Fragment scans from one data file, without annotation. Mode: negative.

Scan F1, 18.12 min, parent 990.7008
70.0475	22
96.9694	89
176.9359	41
194.9461	51
198.9181	27
216.9280	37
271.1297	21
273.7149	22
482.7984	30
544.7540	88
580.7751	44
598.7889	100
713.3544	25

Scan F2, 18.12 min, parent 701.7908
78.9587	16
90.8673	10
93.9478	9
96.9695	100
176.9358	57
193.1606	11
194.9461	82
216.9282	12
323.1614	13
395.1192	11
585.8085	11
617.7582	11

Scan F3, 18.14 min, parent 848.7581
74.0344	18
96.9695	26
143.0232	23
160.1226	24
176.9362	33
194.9467	100
420.8206	30
438.8367	26
456.8469	82
496.8715	20
568.6279	21
583.7958	19
640.3444	21

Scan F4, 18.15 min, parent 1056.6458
77.0781	38
78.9586	37
87.9343	33
96.9697	100
157.9002	39
194.9464	73
320.1815	48
726.6802	55
929.0999	52

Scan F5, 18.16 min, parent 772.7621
96.9694	60
176.9361	29
194.9467	39
216.9293	9
228.1060	7
300.8646	9
318.8785	11
340.8589	10
420.8230	10
424.7971	60
442.8078	100
460.8195	88
478.8293	94
522.7742	16
540.7841	10
558.7971	15
576.8080	28

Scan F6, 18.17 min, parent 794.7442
67.9921	12
78.9588	19
96.9694	100
125.9923	15
194.9470	18
198.9182	36
216.9287	50
424.7973	25
442.8088	24
446.7791	19
464.7880	25
500.8017	17
526.7443	95
544.7501	100
562.7670	28
580.7742	75

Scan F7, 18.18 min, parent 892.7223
78.9588	23
94.8582	17
96.9697	86
176.9357	27
194.9462	32
198.9175	20
216.9285	17
526.7449	43
544.7530	81
562.7700	36
580.7792	89
598.7872	100
634.5743	21
669.5148	21

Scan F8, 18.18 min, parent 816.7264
78.9586	24
96.9696	100
181.9550	22
216.9293	30
278.0612	23
340.7839	24
562.7783	26
566.7389	94
584.7495	50
609.0037	24
703.5974	26

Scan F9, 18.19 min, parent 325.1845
68.0036	2
96.0078	2
195.8411	2
325.1844	100

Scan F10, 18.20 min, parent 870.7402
60.9703	14
87.9389	14
96.9695	61
176.9363	40
194.9462	36
211.0858	15
325.3777	19
342.3167	16
442.8087	100
460.8159	26
478.8242	33
522.7773	20
576.8092	77
604.8345	19
658.2761	22
662.2117	21
680.5087	17

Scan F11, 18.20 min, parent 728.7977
74.9139	10
96.9699	12
122.8595	9
194.9464	23
216.9295	13
217.9389	10
242.9646	9
318.8757	22
336.8879	100
434.8633	20
543.8710	12

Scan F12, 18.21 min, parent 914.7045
77.9252	12
78.9587	14
96.9694	100
198.9170	18
216.9278	24
238.0123	14
302.7155	14
320.0078	15
327.6777	15
360.7096	14
422.6527	15
524.0221	15
548.7238	16
566.7363	24
602.7551	32
620.7695	31

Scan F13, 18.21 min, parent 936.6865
66.0922	35
69.0786	36
78.9587	69
96.9696	100
331.0686	40
650.6728	55
668.6912	87
686.7053	67
704.7097	87
722.7235	57

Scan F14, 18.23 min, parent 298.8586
71.2386	14
91.3239	100
125.6383	15
131.4921	14
145.0705	14
178.9404	29

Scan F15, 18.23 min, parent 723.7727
78.9586	15
88.8763	9
96.9697	100
176.9361	46
193.0683	9
194.9474	47
216.9293	18
636.0026	13

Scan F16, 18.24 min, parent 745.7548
52.0381	9
78.9589	16
96.9695	100
141.9620	9
176.9357	18
194.9465	13
198.9180	20
202.0278	11
516.3590	11
546.4048	14

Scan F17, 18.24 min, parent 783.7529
73.9354	13
96.9699	100
125.9283	16
176.9364	65
194.9470	71
247.2189	17
291.6801	12
777.6605	16

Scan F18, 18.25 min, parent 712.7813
78.9587	12
96.9697	100
104.0291	12
123.9790	11
141.8568	11
146.0327	11
154.8490	11
176.9350	16
194.9463	58
454.6680	15
603.1146	12
625.5730	13
631.2188	15

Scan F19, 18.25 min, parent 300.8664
78.9587	100
180.9076	26
202.9334	10
282.8535	6
300.8648	10

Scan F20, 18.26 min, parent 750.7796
78.9586	6
96.9696	25
176.9365	8
194.9468	21
196.7681	4
198.9186	5
216.9285	20
300.8672	5
318.8763	25
340.8599	6
383.2300	4
383.2823	5
402.8132	17
420.8250	57
438.8353	38
456.8470	100

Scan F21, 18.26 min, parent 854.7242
78.9590	36
96.9695	100
176.9373	21
178.8948	21
182.0160	22
216.9284	22
438.2191	22
452.4983	25

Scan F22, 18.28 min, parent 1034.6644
76.1092	41
96.9693	100
108.0840	43
111.0828	51
180.8184	48
448.0316	46
668.6924	73
686.6908	66

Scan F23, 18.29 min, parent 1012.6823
78.9587	58
96.9697	100
130.0227	51
169.1800	53
313.1552	58
528.1881	60
566.7379	76
620.7677	78
682.7332	74

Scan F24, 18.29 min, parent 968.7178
96.9695	48
185.1296	27
194.9462	44
209.0064	31
443.7883	27
551.3800	27
570.0329	27
576.8032	100
698.2212	31

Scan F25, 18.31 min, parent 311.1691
95.1322	3
103.1082	3
154.8381	3
311.1691	100

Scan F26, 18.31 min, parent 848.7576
96.9696	15
109.9138	12
176.9364	13
194.9463	22
320.3226	12
322.3690	11
349.7783	11
420.8234	16
438.8326	13
456.8449	100
690.4509	14
744.6478	12

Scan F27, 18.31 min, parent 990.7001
70.9540	41
96.9694	82
176.9360	73
191.1431	44
194.9462	67
407.6796	46
475.1191	47
540.9812	58
549.5988	50
598.7888	100
836.2947	56

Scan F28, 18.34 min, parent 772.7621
67.9594	8
96.9695	58
176.9363	19
194.9472	36
198.9185	10
220.1131	9
285.0328	8
318.8778	9
365.9981	10
387.0780	9
400.7063	9
413.4172	10
424.7966	39
442.8078	100
460.8196	80
478.8292	68
499.8272	9
522.7743	33
576.8069	17
636.0831	11
715.0813	10

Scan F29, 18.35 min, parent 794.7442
78.9587	29
96.9696	100
176.9360	24
191.8821	18
194.9469	21
216.9280	28
256.2577	18
353.2217	19
432.2435	23
435.3427	21
447.8976	17
464.7884	26
526.7433	75
544.7559	70
547.7564	19
562.7658	39
580.7764	35
631.4625	18
721.0079	24
742.0421	22
781.8790	18
783.2767	21

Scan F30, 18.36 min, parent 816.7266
96.9698	100
154.8154	36
198.9189	33
216.9294	33
463.5481	33
566.7361	42
775.9621	27

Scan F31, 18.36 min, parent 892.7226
96.9696	100
194.9469	32
198.9175	32
216.9296	23
230.8350	20
411.0839	22
449.1577	19
482.7980	31
544.7549	47
580.7767	36
598.7879	86

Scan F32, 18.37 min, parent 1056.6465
78.9586	64
96.9695	100
113.9652	64
167.0844	82
213.1596	77
291.7746	70
458.4677	70
556.3303	79

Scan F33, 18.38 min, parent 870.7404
96.9697	99
175.9588	41
178.9994	43
194.9464	91
216.9272	49
271.0351	42
366.9812	38
434.8458	45
460.8129	64
478.8282	53
500.5125	53
576.8037	100

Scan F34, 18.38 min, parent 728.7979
116.0166	15
177.1687	16
194.9469	52
282.0885	16
318.8768	63
336.8861	100
434.8662	32
442.4424	16
560.6287	18

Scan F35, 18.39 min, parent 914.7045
67.0942	14
96.9697	100
198.9182	16
326.2837	18
468.6633	18
513.5647	17
566.7389	67
602.7557	35
664.7229	18

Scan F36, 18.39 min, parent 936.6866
96.9697	79
160.8893	46
284.9734	46
627.6668	49
650.6682	53
657.9344	51
686.6927	100
713.0301	57

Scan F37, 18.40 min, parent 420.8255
57.6869	81
58.8775	99
67.7542	85
100.9066	90
240.0566	94
301.4556	100

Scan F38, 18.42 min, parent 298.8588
148.1931	87
158.8640	88
175.1066	97
298.8577	100

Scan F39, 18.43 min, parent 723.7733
77.9547	10
96.9695	100
98.9590	11
176.9360	25
194.9472	47
593.2738	13

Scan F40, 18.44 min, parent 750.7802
90.9697	6
96.9695	29
130.1503	8
146.8825	7
176.9358	14
194.9466	37
216.9280	15
253.7842	8
276.7714	7
294.2143	7
305.0651	7
318.8775	15
336.8877	10
420.8276	62
438.8351	34
456.8469	100
591.9702	9
596.0566	9
597.6354	10

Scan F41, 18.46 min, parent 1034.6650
78.9586	67
84.0779	62
96.9696	100
152.1819	65
178.9594	65
237.2260	67
386.0451	68
429.3152	77
443.6732	72
533.4107	73
567.7726	84
737.1833	72

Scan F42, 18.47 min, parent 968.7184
96.9690	78
110.9163	63
176.9355	100
185.1186	72
185.1353	71
194.9467	85
554.7263	65
576.8075	100
656.8275	74
912.9270	87
961.1211	79

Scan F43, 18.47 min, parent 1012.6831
72.9324	70
90.1016	66
96.9702	100
104.0834	71
122.9720	75
197.1787	67
224.9325	74
442.1088	81
910.8742	93

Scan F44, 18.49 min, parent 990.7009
83.9578	78
96.9695	100
136.9550	86
148.1756	82
186.2178	83
200.8115	80
267.9419	78
573.9117	96

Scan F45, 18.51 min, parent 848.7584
90.9491	19
194.9465	22
226.9915	21
267.0680	19
327.7714	20
456.8462	100
461.8362	26

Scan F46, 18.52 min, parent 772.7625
96.9695	81
194.9469	23
254.2187	16
299.8865	21
330.2158	22
334.2962	15
379.8133	16
424.7953	24
442.8053	100
460.8166	97
478.8302	84
643.2216	19
678.4699	20

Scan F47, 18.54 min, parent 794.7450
56.9007	32
87.1103	36
96.9695	100
125.8514	37
174.9692	41
194.9454	57
244.0925	46
284.9152	42
289.6970	42
464.7864	50
526.7439	68
544.7527	95
547.8148	41

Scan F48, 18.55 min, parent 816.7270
61.0621	22
96.9696	100
98.8958	26
155.0797	28
602.7647	29

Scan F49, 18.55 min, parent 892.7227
96.9698	49
120.1185	24
122.8841	23
150.9762	23
231.1632	23
246.8911	24
421.4514	23
544.7575	100
546.7573	25
598.7853	53
653.4693	24

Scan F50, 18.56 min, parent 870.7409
93.9176	49
96.9699	92
176.9359	64
194.9466	92
442.8092	100
460.8201	84
478.8311	76
798.8670	58
836.9716	58

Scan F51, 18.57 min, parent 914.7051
96.9698	100
145.9180	27
284.1581	27
469.7198	30
566.7419	27
602.7577	44
620.7723	32
634.2130	31
646.7037	42
686.1550	33

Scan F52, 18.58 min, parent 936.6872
96.9696	100
154.0101	71
194.9462	73
549.9092	87
587.8911	91
652.9609	76
711.2834	77

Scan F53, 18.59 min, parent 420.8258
50.9016	33
53.1651	38
69.1218	40
90.0013	35
91.3237	100
206.3567	44
289.6115	42
322.0435	49

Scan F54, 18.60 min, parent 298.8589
51.4094	71
59.3196	70
60.6072	73
60.9731	72
70.6215	83
88.4966	93
88.8547	97
90.5638	100
105.5376	81
115.2875	81
162.5517	84

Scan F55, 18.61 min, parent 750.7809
54.9416	10
58.8976	11
96.9698	30
176.9362	23
176.9863	12
194.9470	19
216.9281	27
314.0393	13
318.8774	20
349.3634	13
399.4238	13
402.8131	22
420.8232	54
438.8341	65
456.8477	100
535.6429	15
728.7199	15

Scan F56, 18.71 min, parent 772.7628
88.0155	13
96.9696	69
127.1696	13
194.9471	20
273.2543	14
424.7978	23
442.8075	100
460.8167	35
478.8267	46

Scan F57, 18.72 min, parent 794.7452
96.9696	70
118.9678	53
150.8626	48
187.8644	47
236.0623	45
265.0759	51
467.5025	58
544.7531	100
562.7666	83
738.6470	56
752.8685	55

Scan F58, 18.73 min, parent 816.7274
69.0118	64
96.9698	100
107.9255	62
117.8820	69
785.6242	70

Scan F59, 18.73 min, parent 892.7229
66.9234	67
96.9695	97
107.9861	67
176.9357	82
180.1896	71
332.8113	76
338.0507	77
503.7535	87
567.3307	100

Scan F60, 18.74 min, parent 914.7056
96.9694	100
294.1042	64
311.0106	58
352.0469	68
539.3168	64
566.7473	93
645.6685	68

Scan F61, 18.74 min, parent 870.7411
421.0496	86
449.1855	78
478.8289	100
565.6917	90
583.3010	89
645.7252	83
734.5274	93

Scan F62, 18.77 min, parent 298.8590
64.9947	56
107.9456	53
125.0360	56
294.0195	63
298.8575	100

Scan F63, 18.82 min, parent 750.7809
96.9697	12
194.9473	14
265.1645	10
409.6914	11
420.8257	23
438.8344	22
456.8465	100
524.1286	10
545.2967	13

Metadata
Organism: Homo sapiens
Mass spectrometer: Thermo Q Exactive Orbitrap
Run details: extract: butanol-methanol (1:1); method: negative polarity, reversed-phase C18; strain: LNCaP AI; material: LNCaP AI cells; chromatography: Reversed phase; Acquity CSH C18 (100 x 2.1mm, 1.7um)
Title: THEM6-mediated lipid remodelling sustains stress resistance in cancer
